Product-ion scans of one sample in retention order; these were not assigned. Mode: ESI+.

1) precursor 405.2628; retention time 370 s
405.2615   9999
293.1498   3103
131.0879   2439
311.2141   2192
144.0935   1798
106.0756   1774
295.1029   1723
179.0702   1675
211.0923   1675
279.0840   1650
241.1854   1626
403.2319   1601
161.0423   1576
273.0594   1576
132.0910   1551
263.1859   1551
367.1848   1551
187.0507   1527
253.0793   1527
93.0692   1503
133.0997   1503
197.0876   1503
240.1018   1503
261.0722   1503
191.0292   1478
136.1147   1452
147.1150   1452
173.0916   1452

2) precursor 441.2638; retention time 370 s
441.2600   9999
173.1335   939
253.0667   868
367.2334   809
179.0649   796
97.0662   773
242.0980   761
365.1950   761
312.1030   749
357.1916   749
171.1257   701
314.0750   701
383.1758   701
375.1806   690
159.1257   677
386.2665   677
121.0641   666
132.0061   666
204.1701   666
294.0441   666
303.2090   666
423.2074   654
137.0916   642
273.0725   642
286.0926   642
344.2040   642
184.0714   630
241.0802   630

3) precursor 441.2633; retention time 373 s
441.2614   9999
104.1087   3340
184.0732   3061
337.1462   2406
404.2441   2325
368.2655   1769
353.1421   1749
156.0356   1650
315.2727   1590
139.0335   1511
254.9945   1511
240.0981   1471
385.1556   1432
190.1577   1411
159.1188   1372
219.0651   1372
162.9517   1351
117.0704   1332
329.2026   1332
315.0236   1312
149.0625   1272
169.0437   1272
185.0144   1272
242.9931   1252
149.0260   1232
367.2236   1232
91.0528   1213
157.1012   1193

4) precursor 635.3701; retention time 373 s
369.2031   9999
370.2057   2519
371.2170   2230
242.2847   1089
300.1291   930
333.2409   653
184.0673   589
633.3330   477
185.0875   465
439.7368   424

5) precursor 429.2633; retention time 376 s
429.2610   9999
184.0763   5844
331.2116   2077
261.1461   2032
323.1865   1986
359.1873   1804
139.0320   1758
167.0368   1576
136.9296   1553
184.9551   1553
231.0907   1529
399.2585   1529
324.1852   1506
158.0332   1484
113.9925   1416
180.9551   1416
207.0921   1416
341.1959   1393
329.8316   1346
187.0205   1324
275.1512   1324
363.2003   1324
249.1119   1301
147.0842   1278
228.9799   1278
207.0606   1256
308.1284   1256
339.1639   1256

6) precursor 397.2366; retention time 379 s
339.1645   9999
145.1005   4738
340.1668   3391
119.0853   3303
147.0772   2369
133.1003   2239
357.1747   2239
201.0382   1739
236.0806   1739
131.0878   1717
185.1314   1651
127.0172   1565
287.1372   1500
309.2093   1500
205.0555   1456
141.0716   1434
118.0720   1413
129.0731   1413
219.1070   1413
105.0718   1391
150.0686   1391
169.0235   1391
277.1528   1369
135.0442   1348
193.1226   1348
111.0919   1305
161.1300   1305
162.1301   1305

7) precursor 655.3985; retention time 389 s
339.1922   9999
340.1973   1783
184.0725   1344
371.2215   959
653.3690   869
239.1281   806
249.1622   752
655.3965   708
365.1410   699
297.0750   690
380.3245   672
329.1092   663
256.0988   636
652.4194   636
372.2278   627
448.2289   600
480.2726   591
129.0700   583
147.0769   573
287.1198   573
341.1934   538
375.0067   538
592.3908   538
306.1369   529
375.9977   529
609.3719   529
365.2780   520
377.2298   511

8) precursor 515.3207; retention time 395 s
515.3172   9999
230.0512   1114
104.1048   1067
337.0378   1051
324.2677   1019
284.2909   1003
193.0532   971
277.0726   971
377.2032   971
184.0703   955
206.0138   955
316.9486   955
215.1420   923
228.0813   923
285.0330   923
416.2838   923
348.8827   908
393.7256   908
398.6812   908
246.1868   892
425.4084   876
276.0996   860
313.1865   860
124.9886   844
201.0143   844
219.0696   844
191.0427   828
256.1562   828

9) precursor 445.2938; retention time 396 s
445.2927   9999
443.2406   3838
252.1353   1919
333.1689   1763
365.1844   1763
345.2070   1560
387.2198   1295
428.2994   1263
185.0988   1139
214.1655   1139
232.0813   1123
312.0117   1108
385.2309   1092
127.9880   1030
208.0658   1014
244.1243   998
369.2142   998
412.3227   998
105.0676   983
188.0892   967
163.0132   951
282.1010   951
157.1012   936
195.0578   936
275.1087   936
367.2589   936
243.0558   920
263.0891   904

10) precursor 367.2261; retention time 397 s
117.0683   9999
315.1638   7392
105.0696   6884
161.1313   6459
119.0854   6147
365.2677   5952
131.0847   5756
262.0797   5019
146.0944   4863
217.1553   4670
143.0859   4514
147.1196   4318
107.0849   4279
165.0899   4279
187.1133   4162
288.1963   4162
175.1077   3969
122.0964   3930
176.1439   3930
129.0710   3813
175.1330   3696
173.1310   3657
271.1019   3579
134.0943   3425
347.2547   3425
95.0844   3308
121.1042   3269
159.1178   3191

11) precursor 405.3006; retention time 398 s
341.1766   9999
359.1883   5566
119.0849   3974
131.0854   3232
199.1428   3188
174.1329   2751
95.0826   2663
107.0949   2663
229.0491   2380
117.0685   2358
105.0690   2248
173.1331   2226
159.1199   2206
247.0632   2206
187.1108   2009
133.1010   1965
189.1648   1965
91.0528   1943
215.1777   1877
211.1493   1855
145.0980   1833
261.0822   1747
360.1941   1725
171.1224   1703
93.0665   1637
230.1645   1616
313.2574   1594
342.1845   1594

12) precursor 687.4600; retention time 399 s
369.2048   9999
367.2237   7616
365.2066   3962
370.2067   1952
371.2170   1691
343.2222   1409
366.2105   1391
368.2269   1329
349.2098   765
341.2103   640
365.1407   571
363.1920   405
366.1342   405

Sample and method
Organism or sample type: Acropora yongei
Instrument: maXis
Preparation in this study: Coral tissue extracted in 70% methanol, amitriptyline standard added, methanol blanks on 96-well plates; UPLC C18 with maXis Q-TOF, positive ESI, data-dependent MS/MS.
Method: C18 UPLC, positive ESI, maXis Q-TOF
Material: coral tissue extract
Extract: 70% methanol
Project: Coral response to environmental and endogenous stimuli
